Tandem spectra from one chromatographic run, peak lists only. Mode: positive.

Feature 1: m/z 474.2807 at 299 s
strong (>30%): 182.096
medium (5-30%): 136.089 474.280 183.098 170.096 180.105
weak (<5%): 168.104

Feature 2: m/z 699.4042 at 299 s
strong (>30%): 699.395
medium (5-30%): 696.385 696.888 133.088 697.388 177.115 437.246 481.272 349.188 155.072 525.301 305.161 393.217
weak (<5%): 697.883 137.064 287.150 217.108 261.133 331.180 199.097 482.283 243.127 375.212 111.046 178.120 419.230 526.304 180.104 569.319 327.211 239.153 134.092 394.227 507.288 350.194 463.257

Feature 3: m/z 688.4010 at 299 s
strong (>30%): 133.088 437.244 177.115 393.219 481.273 349.190 525.301 305.162
medium (5-30%): 261.135 217.110 155.073 111.045 243.127 199.099 137.061 113.061 331.179 569.326 287.153 180.106 134.092 239.153 375.206 653.350 175.101 526.296 221.143 303.178 283.181 613.352 438.247 195.127 609.319 567.308 394.217 178.121

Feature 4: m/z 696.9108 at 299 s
strong (>30%): 133.088 177.115 437.246 481.273 525.298
medium (5-30%): 393.217 349.189 305.163 261.134 569.325 155.074 199.100 287.156 217.109 111.047 137.063 419.228 180.105 175.101 243.126 283.180 166.092 134.092 526.309 613.359 438.245 221.144 433.212 144.078 653.348 195.129 129.054 365.163 350.196 503.267 113.061

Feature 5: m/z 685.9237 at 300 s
strong (>30%): 133.088 177.116 437.246 481.270
medium (5-30%): 393.218 305.162 349.189 111.045 261.136 525.297 155.072 287.154 221.143 180.104 113.063 243.128 217.108 239.154 331.180 569.326 283.181 199.100 137.061 181.090 175.100 482.274 327.207 134.091 131.073 415.262 419.238 195.126 371.231 178.118 375.208 166.088

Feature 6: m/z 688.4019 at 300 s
strong (>30%): 133.088 177.114 437.244 525.301 481.272 393.217 349.189 305.162 261.135 569.324
medium (5-30%): 217.110 199.096 155.072 243.127 180.105 287.153 111.047 137.062 526.300 99.046 482.272 131.072 438.247 239.153 195.127 331.180 375.211 113.062 419.235 157.089 166.092 175.099 371.230 178.118 151.099 173.079

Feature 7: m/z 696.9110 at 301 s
strong (>30%): 133.088 177.115 481.272 393.220 437.243 305.163 525.299
medium (5-30%): 261.135 349.190 155.072 199.099 287.155 331.182 111.046 137.063 243.127 217.109 180.104 134.091 569.325 375.205 144.079 131.074 283.178 419.235 175.098 526.306 166.091 394.220 438.252 173.081 221.141 463.259 195.125 157.089 239.156

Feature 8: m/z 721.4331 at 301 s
strong (>30%): 133.088 718.400 177.115 718.896
medium (5-30%): 719.395 375.207 155.073 437.245 349.190 481.270 195.126 287.156 261.134 239.153 719.893 199.098 393.217 305.163 137.062 173.081 180.105 283.179 331.177 507.285 419.232 243.126 95.053 438.252 175.100 134.091 525.299 463.260 332.184 327.208 111.046 153.059

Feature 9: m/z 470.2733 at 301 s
strong (>30%): 345.188 470.274
medium (5-30%): 346.189 166.089 346.134 344.179 182.094 180.105 285.164 126.094 178.089 156.080 347.189
weak (<5%): 347.138 110.074 136.087 152.072 167.094 468.317 272.150 303.175 343.170 321.124 133.087

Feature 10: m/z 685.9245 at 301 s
strong (>30%): 133.088 177.115 437.245 481.269 349.188 525.299 180.105 305.163 569.324
medium (5-30%): 393.216 199.101 221.143 195.126 155.075 243.125 217.108 375.210 261.136 111.048 331.188 283.178 137.064 287.151 613.356 239.149 542.232 244.132 419.242 570.328 482.269 95.049 131.072 350.187 113.062 166.091 593.346

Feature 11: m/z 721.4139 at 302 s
strong (>30%): 721.405
medium (5-30%): 133.087 718.397 718.902 177.114 719.400 481.270 437.241 525.300 393.214
weak (<5%): 719.896 305.162 349.190 261.134 526.298 569.326 287.154 331.180 111.046 375.204 134.091 175.099 137.063 180.103 217.108 199.102 243.126 283.179 394.222 438.246 613.351 221.140 173.081 131.072 163.077 155.071

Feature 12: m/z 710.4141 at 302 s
strong (>30%): 133.089 177.114 481.271 525.300 393.216 437.245 349.190
medium (5-30%): 155.074 305.162 199.098 569.327 287.153 217.107 243.125 175.098 261.135 111.045 331.181 375.209 113.062 239.152 327.206 131.071 134.091 173.082 178.118 221.141 283.181 195.128 180.103 526.301 463.261 188.105 482.276 371.237 288.152

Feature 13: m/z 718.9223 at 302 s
strong (>30%): 133.087 177.114
medium (5-30%): 481.270 525.300 437.240 305.161 261.135 393.217 569.324 349.190 155.073 111.047 239.152 375.207 221.139 287.152 134.091 175.100 331.180 137.061 526.299 219.126 217.107 463.263 173.083 199.100 144.077 180.104 131.071 613.352 609.333 419.233 195.125 166.092 327.207 657.385

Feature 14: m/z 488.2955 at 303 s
strong (>30%): 196.111
medium (5-30%): 178.100 488.296 197.113 184.111 110.073
weak (<5%): 180.104 179.104

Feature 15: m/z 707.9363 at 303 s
strong (>30%): 133.088 177.115 437.243 393.215 481.271 525.296
medium (5-30%): 349.190 305.161 155.073 243.125 137.060 111.046 199.098 261.135 569.325 217.107 283.181 175.097 331.180 419.237 173.079 134.091 438.244 287.153 375.205 131.073 180.104 195.123 371.235 239.150 482.275 99.049 151.101 221.143 526.299 613.352

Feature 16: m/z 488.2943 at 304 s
strong (>30%): 196.110
medium (5-30%): 178.099 488.294 197.113 184.110 180.103 110.073

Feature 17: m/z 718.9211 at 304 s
strong (>30%): 133.087 177.114 525.298
medium (5-30%): 481.273 437.242 349.190 393.215 261.131 155.072 111.046 569.318 305.159 287.151 243.125 180.105 199.097 221.140 175.097 613.348 217.108 415.255 134.091 419.231 331.175 178.115 635.331 157.086 113.061 375.205 195.125 283.180 139.075 131.071 144.079 371.226 526.300

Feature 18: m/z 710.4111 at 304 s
strong (>30%): 133.087 481.269 437.240 177.114 393.214 305.162 525.299
medium (5-30%): 261.133 349.189 613.345 438.246 569.324 283.182 168.104 155.071 134.089 199.097 419.235 217.107 180.105 287.146 482.280 111.046 131.072 243.125 175.097 331.177 113.062 137.062 239.152 269.138 375.203 321.182 293.188 657.376 173.082

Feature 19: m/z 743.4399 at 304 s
strong (>30%): 133.087 740.411 740.907 741.412 177.114
medium (5-30%): 349.186 393.211 155.072 481.270 437.241 305.161 243.126 261.134 525.295 419.232 137.061 180.103 375.207 569.320 321.185 741.917 526.300 199.098 287.150 111.047 239.149 173.080 262.143 331.177 113.062 482.274 283.179 99.046 463.255 134.090 567.295

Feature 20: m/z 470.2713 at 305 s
strong (>30%): 345.185 470.271
medium (5-30%): 346.188 166.088 344.178 126.092 180.104 285.162
weak (<5%): 347.191 272.156 303.174

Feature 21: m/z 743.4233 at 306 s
strong (>30%): 743.416
medium (5-30%): 740.409 133.087 740.909 741.407 177.114 437.241 525.293 481.267 393.215 261.134 349.185
weak (<5%): 305.159 287.150 569.323 217.107 111.044 155.071 331.177 570.331 741.915 613.347 394.215 144.079 180.103 526.298 199.098 134.091 438.244 482.269 283.175 375.202 419.237 503.260 221.140 239.154

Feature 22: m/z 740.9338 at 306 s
strong (>30%): 133.087 177.114 481.267 437.241 525.296 393.211 349.188
medium (5-30%): 569.320 305.161 261.134 155.073 144.078 180.102 221.140 613.345 438.243 287.146 134.089 217.108 482.279 131.074 331.179 375.207 199.097 463.263 526.295 419.232 175.098 327.209 111.045 181.090 239.153 137.061 113.061 243.123 244.127

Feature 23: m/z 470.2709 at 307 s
strong (>30%): 345.186 470.270
medium (5-30%): 346.187 166.087 180.103 344.175 126.093 285.163
weak (<5%): 347.189 303.175 194.082 286.167

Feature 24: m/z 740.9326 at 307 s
strong (>30%): 133.087 177.114
medium (5-30%): 481.271 525.293 569.322 243.127 393.212 437.241 155.072 305.160 261.132 331.180 349.187 175.098 137.061 287.150 239.151 199.098 375.207 419.235 613.350 134.089 195.125 166.091 180.103 221.139 507.291 327.206 144.080 131.073 283.180 371.230 178.116 306.161 113.061 394.216

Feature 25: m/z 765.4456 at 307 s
strong (>30%): 133.087 762.417 762.922 177.114 763.428
medium (5-30%): 393.211 481.266 437.240 349.187 305.160 525.293 261.135 763.931 175.098 569.317 137.063 331.179 287.148 419.243 180.105 375.202 111.047 134.090 155.073 199.097 243.126 265.161 157.088 526.293 463.262 221.139 131.070 613.354 139.076 350.193 327.209

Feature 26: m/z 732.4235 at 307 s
strong (>30%): 133.087 177.114 393.216 481.269 525.294 349.186 569.324
medium (5-30%): 180.105 305.164 437.240 243.123 217.109 613.350 287.149 221.139 155.069 331.174 438.249 371.225 137.059 166.089 195.126 111.047 261.135 283.178 168.104 482.280 350.190 175.099 262.132 415.265 263.152 419.231 134.091 178.116 697.374

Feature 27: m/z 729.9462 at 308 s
strong (>30%): 133.087 177.115 481.268 569.317 525.297 437.242 180.104
medium (5-30%): 349.187 287.152 261.136 111.044 393.215 155.071 134.088 239.152 327.202 283.175 657.383 144.077 99.046 375.203 482.290 613.353 305.159 243.125 331.177 221.144 137.062 181.101 459.285 181.089 614.350 178.118 293.189 170.063 217.105

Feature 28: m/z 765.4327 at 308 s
strong (>30%): 765.426
medium (5-30%): 133.087 762.416 763.424 762.921 481.263 177.113 525.293 349.186 569.320 393.214 437.239 305.161
weak (<5%): 261.134 155.071 763.920 111.045 331.180 144.076 243.125 287.150 482.272 613.347 221.140 199.095 217.104 526.299 697.371 175.099 438.244 131.070 180.103 327.204 507.284 570.320 157.086

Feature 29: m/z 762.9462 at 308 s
strong (>30%): 133.087 177.114 437.241 349.186
medium (5-30%): 525.294 481.269 305.159 569.319 393.214 199.096 261.133 155.071 287.152 221.138 137.061 463.258 166.088 482.269 331.175 180.102 239.147 613.346 217.104 175.097 283.174 243.123 419.230 570.321 178.116 526.301 173.081 657.366 219.123 195.121 99.043 269.142

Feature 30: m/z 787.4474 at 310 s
strong (>30%): 787.439 133.087
medium (5-30%): 784.428 177.112 784.930 785.434 437.238 481.266 305.157 785.938 525.296 569.322 393.212 155.071
weak (<5%): 349.188 287.154 111.045 613.352 217.105 243.125 137.061 221.140 199.097 419.231 180.102 219.121 526.294 166.090 261.135 482.273 239.148 265.167 375.205 173.079 131.070 331.176

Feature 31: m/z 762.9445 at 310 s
strong (>30%): 133.087 177.113
medium (5-30%): 525.295 437.240 569.323 481.266 287.148 199.098 131.071 393.212 349.186 155.071 613.347 419.229 134.090 111.045 239.150 221.138 261.134 463.260 305.165 175.096 331.173 375.206 243.125 507.286 173.082 371.231 137.060 219.121 95.050 265.167 125.062 283.179 217.108 526.296

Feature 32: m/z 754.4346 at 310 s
strong (>30%): 133.086 481.269 177.114
medium (5-30%): 525.294 180.102 437.238 305.159 569.324 393.210 349.181 463.262 131.072 327.204 175.097 287.152 155.071 371.230 613.345 144.075 113.060 526.287 111.049 309.166 375.204 261.129 283.177 221.140 570.328 657.375 482.259 173.080 166.089 178.115 343.154 419.231 521.263

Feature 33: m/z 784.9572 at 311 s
strong (>30%): 133.087 177.113 525.290 481.265 349.184 569.318 305.161
medium (5-30%): 437.242 393.215 221.140 155.070 613.350 331.176 243.124 175.097 482.262 350.189 287.151 375.201 217.105 239.151 526.300 283.178 113.062 111.045 463.259 261.132 95.050 459.225 657.370 371.231 131.071 180.103 195.124 178.115 394.214

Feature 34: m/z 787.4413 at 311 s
strong (>30%): 787.438
medium (5-30%): 133.087 784.932 784.428 177.113 481.265 785.431 525.290 569.317 437.238 393.213 349.187 526.296 155.072
weak (<5%): 305.158 613.344 180.103 287.151 175.097 261.131 243.127 785.929 657.372 419.231 570.321 221.138 217.104 375.206 134.091 111.046 331.174 199.098 195.121 463.249 99.045 137.061

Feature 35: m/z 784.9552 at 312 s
strong (>30%): 133.087 525.290 349.186 437.237 177.113 481.267
medium (5-30%): 569.321 305.158 393.213 217.104 331.178 243.124 155.071 613.343 137.061 261.131 175.098 375.201 438.240 394.214 482.269 134.088 287.148 419.227 180.103 239.152 166.092 144.079 570.327 178.116 131.071 657.371 526.300 89.062 463.259 157.088

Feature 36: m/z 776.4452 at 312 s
strong (>30%): 133.087 481.263 177.112 437.240 349.185 393.212
medium (5-30%): 569.324 525.293 305.160 613.342 175.098 199.095 155.069 180.102 331.174 217.104 287.148 419.227 134.092 283.174 221.140 503.316 131.072 173.080 243.122 327.194 135.070 239.148 371.236 415.261 614.353 137.061 144.074 657.367 438.241 350.187

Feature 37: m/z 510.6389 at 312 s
strong (>30%): 133.087 180.103 177.114 111.043 137.061
medium (5-30%): 168.103 175.098 203.066 508.290 155.069 153.055 102.070 414.268 204.059 134.090 202.066 113.062 129.107 437.185 415.259 109.063 243.124 166.088 196.078 373.182 91.049 181.106 463.260 195.121 387.181 231.116 305.152 207.120 218.068 157.065 129.071

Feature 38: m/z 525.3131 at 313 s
strong (>30%): 133.086 177.113 180.101 111.045
medium (5-30%): 137.060 155.072 99.043 153.056 437.231 199.095 239.147 331.167 221.139 481.265 134.088 102.069 178.119 91.049 155.099 95.051 109.066 261.137 243.122 131.068 120.081 287.157 195.121 175.098 176.103 185.080 151.099 349.186 113.059 124.077 138.063 166.086

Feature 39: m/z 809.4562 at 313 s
strong (>30%): 809.451
medium (5-30%): 133.086 806.943 806.441 177.113 569.318 525.293 437.237 807.442 481.264 349.189
weak (<5%): 613.346 287.152 393.212 305.159 807.948 137.059 155.069 526.291 261.131 243.126 570.319 375.209 173.078 134.090 394.214 217.104 111.044 99.044 188.104 657.377 195.126 144.075 463.253 565.292 614.349

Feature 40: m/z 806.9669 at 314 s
strong (>30%): 133.086 177.112 349.183 481.265 525.289
medium (5-30%): 569.315 437.239 393.210 419.222 613.349 331.176 155.071 305.160 287.149 180.100 144.075 463.257 131.072 261.129 217.105 221.141 137.060 175.097 199.094 375.202 657.362 420.232 482.261 243.122 570.322 181.087 134.091 283.184 438.243 350.194 394.211

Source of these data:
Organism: Homo sapiens
Instrument: maXis
Study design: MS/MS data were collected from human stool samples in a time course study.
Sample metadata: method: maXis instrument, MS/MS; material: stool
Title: Human Stool Study from Human Stool
